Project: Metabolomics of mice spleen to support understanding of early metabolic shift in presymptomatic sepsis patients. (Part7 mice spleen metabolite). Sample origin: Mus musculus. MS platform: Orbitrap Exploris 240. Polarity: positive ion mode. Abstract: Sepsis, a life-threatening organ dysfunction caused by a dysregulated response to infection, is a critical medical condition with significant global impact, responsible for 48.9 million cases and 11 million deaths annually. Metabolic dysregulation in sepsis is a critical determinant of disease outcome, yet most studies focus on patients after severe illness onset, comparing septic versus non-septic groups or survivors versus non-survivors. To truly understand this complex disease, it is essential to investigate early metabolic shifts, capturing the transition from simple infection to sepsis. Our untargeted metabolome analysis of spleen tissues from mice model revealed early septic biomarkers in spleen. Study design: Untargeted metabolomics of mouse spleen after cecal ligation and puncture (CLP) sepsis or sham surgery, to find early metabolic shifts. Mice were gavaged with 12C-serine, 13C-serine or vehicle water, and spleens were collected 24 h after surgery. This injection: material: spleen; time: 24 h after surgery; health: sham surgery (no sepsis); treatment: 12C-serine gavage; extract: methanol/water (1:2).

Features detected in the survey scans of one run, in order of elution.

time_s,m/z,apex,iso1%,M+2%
283,642.242,3.0e5,-,-
283,579.687,2.9e5,128,-
283,642.333,2.9e5,-,-
283,398.227,2.1e5,-,-
283,642.516,1.9e5,-,-
283,641.969,1.7e5,-,-
283,252.123,1.7e5,-,-
283,718.968,1.6e5,69,-
283,396.222,1.4e5,-,-
283,784.738,1.3e5,-,-
283,784.627,1.3e5,72,-
283,599.475,1.1e5,-,-
283,711.657,1.1e5,-,-
284,726.222,5.0e5,-,-
284,695.824,5.0e5,-,-
284,695.623,4.6e5,-,-
284,251.106,4.5e5,-,-
284,706.365,4.1e5,-,-
284,642.151,3.7e5,-,-
284,695.423,2.9e5,-,-
284,715.136,2.9e5,-,-
284,311.623,2.8e5,-,-
284,869.278,2.7e5,72,-
284,725.972,2.7e5,94,-
284,642.424,2.7e5,-,-
284,653.884,2.6e5,-,-
284,869.528,2.4e5,-,-
284,652.783,2.4e5,-,-
284,706.165,2.4e5,86,-
284,715.247,2.3e5,-,-
284,645.421,2.3e5,167,-
284,706.566,2.2e5,-,-
284,643.624,2.1e5,-,-
284,715.024,2.0e5,86,-
284,588.806,1.8e5,-,-
284,719.172,1.7e5,-,-
284,653.793,1.7e5,-,-
284,643.922,1.7e5,-,-
284,652.382,1.6e5,-,-
284,653.974,1.5e5,-,-
284,654.066,1.4e5,-,-
284,719.372,1.3e5,-,-
284,250.144,1.3e5,-,-
284,581.080,1.3e5,-,-
284,815.476,1.3e5,-,-
284,645.309,1.1e5,-,-
284,784.516,1.1e5,193,-
284,829.967,1.1e5,-,-
285,645.644,4.4e5,-,-
285,726.348,3.6e5,-,-
285,645.532,3.5e5,62,-
285,726.098,2.8e5,69,-
285,643.822,2.5e5,-,-
285,643.722,2.4e5,-,-
285,343.209,2.1e5,-,-
285,719.070,2.1e5,-,-
285,652.583,2.1e5,-,-
285,676.440,1.9e5,-,-
285,653.702,1.7e5,-,-
285,581.179,1.6e5,-,-
285,647.051,1.2e5,-,-
285,715.468,1.2e5,-,-
285,159.013,1.2e5,-,-
285,676.607,1.1e5,-,-
285,233.113,9.4e5,-,-
285,303.145,5.0e5,17,-
285,253.068,2.2e5,-,-
285,517.281,2.1e5,-,-
285,599.394,1.3e5,-,-
285,643.520,1.2e5,78,-
285,659.760,1.2e5,-,-
286,158.154,1.5e5,-,-
286,208.653,1.1e5,-,-
287,286.187,2.8e5,-,-
287,219.712,2.6e5,-,-
287,487.250,1.7e5,-,-
287,398.203,3.5e5,22,-
287,238.124,3.0e5,-,-
288,544.315,6.8e5,54,-
288,288.203,4.9e5,-,-
288,319.866,2.3e5,48,-
288,473.273,1.5e5,-,-
288,305.850,1.2e5,45,-
289,242.114,7.2e5,-,-
289,290.135,3.3e5,-,-
289,384.188,3.2e5,-,-
289,485.326,1.7e5,49,-
289,339.059,1.5e5,-,-
289,264.095,1.3e5,-,-
289,363.698,1.2e5,-,-
289,313.175,1.2e5,-,-
289,407.207,1.1e5,-,-
289,215.103,1.2e6,9,-
289,417.222,7.0e5,43,-
289,236.128,3.0e5,14,-
289,315.194,1.9e5,-,-
289,279.101,1.6e5,-,-
289,414.906,1.5e5,51,-
289,261.090,1.5e5,-,-
290,592.655,7.9e5,92,-
